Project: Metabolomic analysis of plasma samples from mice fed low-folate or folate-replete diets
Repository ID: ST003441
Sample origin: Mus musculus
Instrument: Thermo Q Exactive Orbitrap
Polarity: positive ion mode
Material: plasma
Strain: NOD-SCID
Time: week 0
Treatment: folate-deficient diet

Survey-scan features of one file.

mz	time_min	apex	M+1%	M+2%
625.162	9.49	5.3e5	-	-
626.079	9.49	5.3e5	-	-
873.424	9.49	4.7e5	-	-
126.017	9.49	3.9e5	-	-
775.070	9.49	3.9e5	-	-
772.582	9.49	3.4e5	-	-
170.096	9.49	3.4e5	-	-
803.349	9.49	2.6e5	-	-
338.155	9.49	2.4e5	-	-
161.128	9.51	1.0e6	-	-
523.048	9.51	8.2e5	-	-
87.055	9.51	4.8e5	-	-
376.051	9.51	4.0e5	-	-
679.838	9.51	3.5e5	-	-
360.150	9.51	3.1e5	-	-
329.005	9.51	2.2e5	-	-
652.343	9.53	5.2e5	-	-
683.313	9.53	4.3e5	-	-
716.467	9.53	3.9e5	-	-
714.281	9.53	3.8e5	-	-
273.018	9.53	3.4e5	-	-
194.118	9.53	3.0e5	-	-
756.492	9.53	2.6e5	-	-
264.053	9.53	2.5e5	-	-
814.626	9.53	2.2e5	-	-
273.155	9.53	2.0e5	-	-
618.181	9.53	1.8e5	-	-
295.095	9.55	3.6e5	-	-
653.475	9.55	2.6e5	-	-
653.692	9.57	5.8e5	-	-
744.917	9.57	4.0e5	-	-
233.113	9.57	1.6e5	-	-
148.004	9.59	1.1e6	-	-
219.134	9.59	3.1e5	-	-
420.014	9.59	2.7e5	-	-
100.076	9.59	2.5e5	-	-
263.123	9.59	2.2e5	-	-
782.832	9.59	1.8e5	-	-
104.071	9.61	7.5e5	-	-
155.043	9.61	7.1e5	-	-
751.444	9.61	5.6e5	-	-
679.881	9.61	3.6e5	-	-
189.087	9.61	2.6e5	-	-
759.252	9.61	2.5e5	-	-
460.193	9.61	2.4e5	-	-
213.123	9.61	1.7e5	-	-
169.986	9.63	9.7e5	-	-
226.116	9.63	2.8e5	-	-
782.011	9.63	2.6e5	-	-
86.060	9.63	2.3e5	-	-
781.911	9.65	6.9e5	-	-
744.727	9.65	6.8e5	-	-
716.419	9.65	4.1e5	-	-
203.114	9.65	2.4e5	-	-
327.008	9.65	1.9e5	-	-
365.207	9.65	1.8e5	-	-
178.059	9.65	1.6e5	-	-
190.071	9.67	2.5e5	-	-
168.044	9.67	2.0e5	-	-
822.907	9.69	6.7e5	-	-
868.678	9.69	4.6e5	-	-
822.750	9.69	3.7e5	-	-
150.027	9.69	1.6e5	-	-
744.822	9.71	4.4e5	-	-
724.787	9.71	1.6e5	-	-
255.134	9.73	7.6e5	-	-
900.420	9.73	7.4e5	-	-
716.193	9.73	3.8e5	-	-
823.120	9.73	2.5e5	-	-
400.147	9.73	2.5e5	-	-
202.071	9.73	2.1e5	-	-
710.646	9.73	1.9e5	-	-
290.086	9.73	1.6e5	-	-
203.053	9.75	6.4e5	-	-
214.099	9.75	5.0e5	-	-
781.611	9.75	4.8e5	-	-
680.054	9.75	4.6e5	-	-
168.069	9.75	4.4e5	-	-
241.079	9.75	3.9e5	-	-
750.342	9.75	3.6e5	-	-
759.394	9.75	3.1e5	-	-
711.012	9.75	2.9e5	-	-
229.129	9.75	2.8e5	-	-
653.736	9.75	2.7e5	-	-
683.495	9.75	2.6e5	-	-
212.176	9.75	1.9e5	-	-
365.105	9.77	7.2e5	-	-
780.549	9.77	5.6e5	76	-
212.085	9.77	4.8e5	-	-
166.097	9.77	3.3e5	-	-
194.085	9.77	3.2e5	-	-
150.014	9.77	3.0e5	-	-
101.035	9.77	2.9e5	-	-
279.159	9.77	2.7e5	-	-
900.921	9.77	2.6e5	-	-
175.108	9.77	2.5e5	-	-
759.349	9.77	2.1e5	-	-
99.879	9.77	1.6e5	-	-
172.072	9.77	1.6e5	-	-
88.039	9.79	8.5e5	-	-
789.413	9.79	5.3e5	-	-
909.907	9.79	5.1e5	92	-
212.105	9.79	4.9e5	-	-
679.968	9.79	3.9e5	-	-
213.094	9.79	3.3e5	-	-
79.043	9.79	3.1e5	-	-
749.892	9.79	3.0e5	-	-
212.014	9.79	2.0e5	-	-
329.148	9.81	1.2e6	-	-
288.074	9.81	8.2e5	-	-
679.923	9.81	4.4e5	-	-
803.409	9.81	4.3e5	-	-
212.087	9.81	4.2e5	-	-
238.045	9.81	4.0e5	-	-
787.811	9.81	3.8e5	-	-
123.964	9.81	2.2e5	-	-
150.076	9.81	2.1e5	-	-
236.073	9.81	2.0e5	-	-
145.133	9.81	2.0e5	-	-
216.063	9.83	8.2e5	-	-
750.105	9.83	3.8e5	-	-
683.177	9.83	2.9e5	-	-
868.454	9.85	5.5e5	-	-
708.371	9.85	5.0e5	-	-
781.962	9.85	4.4e5	-	-
107.053	9.85	2.1e5	-	-
679.312	9.85	2.1e5	-	-
164.092	9.87	6.2e5	-	-
159.068	9.87	5.4e5	-	-
176.093	9.87	3.9e5	-	-
682.041	9.87	3.6e5	-	-
751.244	9.87	3.1e5	-	-
790.942	9.87	2.7e5	-	-
89.055	9.88	6.3e5	-	-
750.297	9.88	5.7e5	-	-
781.661	9.88	5.7e5	-	-
683.224	9.88	4.1e5	-	-
714.183	9.88	3.9e5	-	-
681.856	9.88	3.6e5	-	-
329.005	9.88	2.0e5	-	-
387.190	9.90	1.1e6	-	-
781.812	9.90	8.2e5	-	-
744.584	9.90	7.1e5	-	-
823.065	9.90	5.2e5	-	-
715.614	9.90	5.0e5	-	-
822.802	9.90	4.6e5	-	-
107.065	9.90	4.4e5	-	-
653.562	9.90	4.3e5	-	-
149.057	9.90	3.7e5	-	-
215.114	9.90	3.5e5	-	-
715.852	9.90	3.4e5	-	-
652.386	9.90	2.9e5	-	-
153.063	9.90	2.8e5	-	-
749.844	9.90	2.6e5	-	-
192.168	9.90	2.6e5	-	-
759.107	9.90	2.4e5	-	-
220.067	9.92	1.1e6	-	-
185.077	9.92	8.6e5	-	-
710.874	9.92	8.0e5	-	-
822.854	9.92	6.7e5	-	-
782.012	9.92	4.8e5	-	-
142.050	9.92	4.2e5	-	-
176.041	9.92	3.9e5	-	-
875.126	9.92	3.2e5	-	-
206.055	9.92	3.2e5	-	-
158.154	9.92	2.8e5	-	-
86.060	9.92	2.6e5	-	-
744.536	9.94	1.2e6	-	-
130.097	9.94	8.5e5	-	-
781.711	9.94	7.8e5	-	-
750.200	9.94	7.4e5	-	-
750.345	9.94	4.9e5	-	-
822.910	9.94	3.9e5	-	-
199.082	9.94	3.7e5	-	-
181.058	9.94	3.0e5	-	-
395.162	9.94	3.0e5	-	-
254.080	9.94	2.9e5	-	-
84.396	9.94	1.9e5	-	-
160.074	9.96	1.0e6	-	-
750.246	9.96	8.5e5	-	-
652.212	9.96	6.3e5	-	-
822.959	9.96	6.2e5	-	-
158.092	9.96	5.6e5	-	-
708.324	9.96	4.8e5	-	-
409.172	9.96	4.6e5	-	-
262.050	9.96	4.4e5	-	-
793.409	9.96	3.4e5	-	-
153.071	9.96	2.9e5	-	-
145.985	9.96	2.5e5	-	-
788.361	9.96	2.3e5	-	-
249.108	9.98	1.2e6	-	-
200.103	9.98	1.0e6	-	-
159.082	9.98	9.7e5	-	-
791.270	9.98	7.9e5	60	-
373.167	9.98	4.1e5	-	-
332.192	9.98	4.0e5	-	-
159.025	9.98	3.7e5	-	-
744.869	9.98	3.6e5	-	-
159.070	10.00	1.1e6	-	-
285.119	10.00	8.2e5	-	-
749.892	10.00	3.0e5	113	-
152.128	10.00	2.7e5	-	-
823.119	10.02	6.6e5	-	-
653.605	10.02	3.7e5	-	-
714.375	10.02	3.1e5	-	-
744.441	10.04	7.3e5	-	-
750.043	10.04	3.9e5	-	-
676.128	10.04	3.5e5	-	-
683.132	10.06	4.7e5	-	-
103.955	10.06	4.3e5	-	-
199.119	10.06	1.9e5	-	-
743.771	10.08	4.3e5	-	-
357.122	10.08	3.9e5	-	-
679.881	10.08	2.3e5	-	-
524.371	10.08	1.6e5	-	-
134.045	10.10	1.1e6	-	-
744.775	10.10	8.0e5	-	-
271.103	10.10	5.4e5	-	-
263.160	10.10	4.2e5	-	-
868.401	10.10	3.9e5	-	-
88.039	10.10	3.6e5	-	-
716.149	10.10	3.4e5	-	-
74.096	10.10	3.1e5	-	-
121.045	10.10	3.0e5	-	-
183.019	10.10	2.9e5	-	-
184.058	10.10	2.3e5	-	-
239.150	10.10	2.0e5	-	-
744.487	10.12	6.4e5	-	-
92.046	10.14	4.9e5	-	-
219.098	10.14	2.1e5	-	-
178.009	10.14	1.9e5	-	-
150.027	10.14	1.4e5	-	-
216.985	10.16	3.0e5	-	-
751.492	10.16	2.8e5	-	-
250.998	10.16	2.0e5	-	-
173.021	10.18	9.6e5	-	-
195.003	10.18	6.9e5	-	-
98.984	10.18	5.2e5	-	-
360.149	10.18	3.6e5	-	-
333.140	10.18	2.1e5	-	-
270.100	10.20	9.0e5	-	-
714.328	10.20	3.2e5	-	-
155.107	10.20	2.5e5	-	-
272.980	10.20	2.2e5	-	-
257.149	10.20	1.7e5	-	-
260.069	10.22	2.4e5	-	-
329.005	10.22	1.9e5	-	-
715.710	10.24	3.7e5	-	-
178.071	10.24	2.8e5	-	-
868.567	10.24	2.7e5	-	-
381.079	10.24	1.8e5	-	-
292.082	10.24	1.8e5	-	-
235.913	10.26	1.0e6	-	-
123.040	10.26	3.9e5	-	-
237.911	10.26	2.3e5	-	-
123.964	10.26	2.2e5	-	-
683.087	10.26	1.6e5	-	-
710.922	10.28	7.5e5	-	-
744.680	10.28	4.8e5	-	-
750.488	10.28	3.4e5	-	-
84.284	10.28	3.3e5	-	-
131.107	10.28	3.2e5	-	-
618.181	10.28	2.9e5	-	-
320.082	10.28	2.3e5	-	-
327.008	10.28	2.1e5	-	-
212.014	10.28	2.0e5	-	-
104.103	10.30	5.2e5	-	-
314.074	10.30	5.0e5	-	-
121.966	10.30	4.1e5	-	-
751.546	10.30	3.4e5	-	-
105.104	10.30	2.6e5	-	-
803.406	10.30	2.5e5	-	-
166.071	10.30	2.4e5	-	-
111.055	10.30	1.5e5	-	-
781.861	10.32	5.4e5	-	-
212.087	10.32	4.7e5	-	-
679.967	10.32	4.6e5	-	-
822.907	10.32	3.3e5	-	-
215.094	10.32	2.4e5	-	-
233.915	10.34	1.1e6	-	-
744.441	10.34	5.5e5	-	-
188.055	10.34	5.2e5	-	-
714.424	10.34	4.1e5	-	-
710.829	10.34	4.0e5	-	-
683.223	10.34	3.7e5	-	-
192.032	10.34	3.6e5	-	-
750.346	10.34	3.1e5	-	-
128.953	10.34	2.9e5	-	-
182.084	10.34	2.8e5	-	-
751.441	10.34	2.6e5	-	-
234.025	10.34	2.1e5	-	-
365.206	10.34	2.1e5	-	-
109.101	10.34	1.8e5	-	-
683.269	10.36	4.9e5	-	-
212.106	10.36	4.1e5	-	-
233.150	10.36	3.1e5	-	-
853.430	10.36	2.7e5	-	-
216.014	10.36	2.7e5	-	-
715.661	10.36	2.5e5	-	-
873.626	10.36	2.4e5	-	-
288.119	10.36	2.1e5	-	-
139.050	10.36	1.7e5	-	-
758.966	10.36	1.7e5	-	-
524.371	10.36	1.6e5	-	-
290.269	10.36	1.6e5	-	-
227.064	10.38	5.0e5	-	-
653.563	10.38	4.1e5	-	-
180.087	10.38	3.5e5	-	-
853.495	10.38	3.5e5	-	-
751.644	10.38	3.3e5	-	-
910.329	10.38	2.9e5	-	-
873.423	10.38	2.5e5	-	-
146.027	10.38	2.3e5	-	-
279.155	10.38	2.0e5	-	-
327.127	10.40	5.8e5	-	-
781.812	10.40	5.0e5	-	-
104.111	10.40	4.5e5	-	-
122.071	10.40	4.2e5	-	-
750.295	10.40	4.2e5	-	-
245.113	10.40	3.6e5	-	-
781.662	10.40	3.3e5	-	-
165.113	10.40	3.0e5	-	-
324.845	10.40	1.9e5	-	-
826.378	10.40	1.8e5	-	-
157.097	10.40	1.3e5	-	-
714.326	10.41	2.3e5	-	-
710.876	10.41	2.1e5	-	-
758.659	10.41	1.9e5	-	-
304.186	10.41	1.9e5	-	-
313.175	10.41	1.4e5	-	-
332.156	10.43	3.7e5	-	-
853.838	10.43	2.9e5	-	-
652.343	10.45	3.3e5	-	-
144.048	10.45	2.9e5	-	-
679.924	10.45	2.8e5	-	-
241.118	10.45	2.0e5	-	-
445.164	10.45	1.4e5	-	-
614.180	10.45	1.3e5	-	-
744.822	10.47	4.3e5	-	-
191.066	10.47	3.9e5	-	-
235.080	10.47	3.5e5	-	-
266.115	10.47	2.3e5	-	-
213.048	10.47	2.3e5	-	-
405.199	10.47	1.6e5	-	-
309.165	10.49	8.5e5	-	-
289.150	10.49	5.5e5	-	-
710.739	10.49	3.7e5	-	-
262.151	10.49	3.7e5	-	-
276.195	10.49	3.1e5	-	-
323.181	10.49	2.7e5	-	-
759.530	10.49	1.5e5	-	-
140.118	10.49	1.3e5	-	-
150.027	10.49	1.2e5	-	-
252.049	10.49	1.1e5	-	-
758.495	10.51	2.2e5	-	-
203.053	10.51	2.2e5	-	-
236.073	10.51	2.2e5	-	-
202.180	10.51	1.9e5	-	-
853.182	10.51	1.5e5	-	-
207.124	10.51	1.5e5	-	-
653.605	10.53	3.8e5	-	-
750.392	10.53	2.8e5	-	-
204.134	10.53	1.7e5	-	-
781.761	10.55	4.0e5	-	-
744.536	10.55	3.7e5	-	-
255.064	10.55	1.8e5	-	-
681.904	10.55	1.5e5	-	-
681.994	10.57	2.3e5	-	-
822.750	10.57	2.2e5	-	-
803.170	10.57	2.1e5	-	-
910.397	10.57	1.4e5	-	-
496.339	10.57	1.2e5	-	-
314.123	10.59	1.1e6	18	-
803.349	10.59	3.2e5	-	-
822.960	10.59	3.0e5	-	-
680.011	10.59	3.0e5	-	-
291.155	10.59	2.2e5	-	-
525.211	10.59	1.9e5	-	-
106.050	10.59	1.5e5	-	-
284.121	10.61	3.1e5	-	-
781.861	10.61	3.1e5	-	-
751.493	10.61	2.7e5	-	-
803.231	10.61	2.3e5	-	-
318.202	10.61	1.7e5	-	-
257.074	10.61	1.6e5	-	-
164.067	10.61	1.4e5	-	-
262.139	10.63	1.1e6	-	-
854.216	10.63	2.0e5	-	-
853.556	10.63	2.0e5	-	-
284.995	10.63	1.4e5	-	-
904.590	10.63	1.3e5	-	-
100.076	10.63	1.2e5	-	-
271.027	10.65	5.2e5	-	-
267.020	10.65	4.9e5	-	-
231.097	10.65	3.9e5	-	-
803.407	10.65	3.9e5	-	-
759.415	10.65	3.7e5	-	-
142.026	10.65	3.6e5	-	-
383.217	10.65	3.3e5	-	-
685.270	10.65	1.9e5	-	-
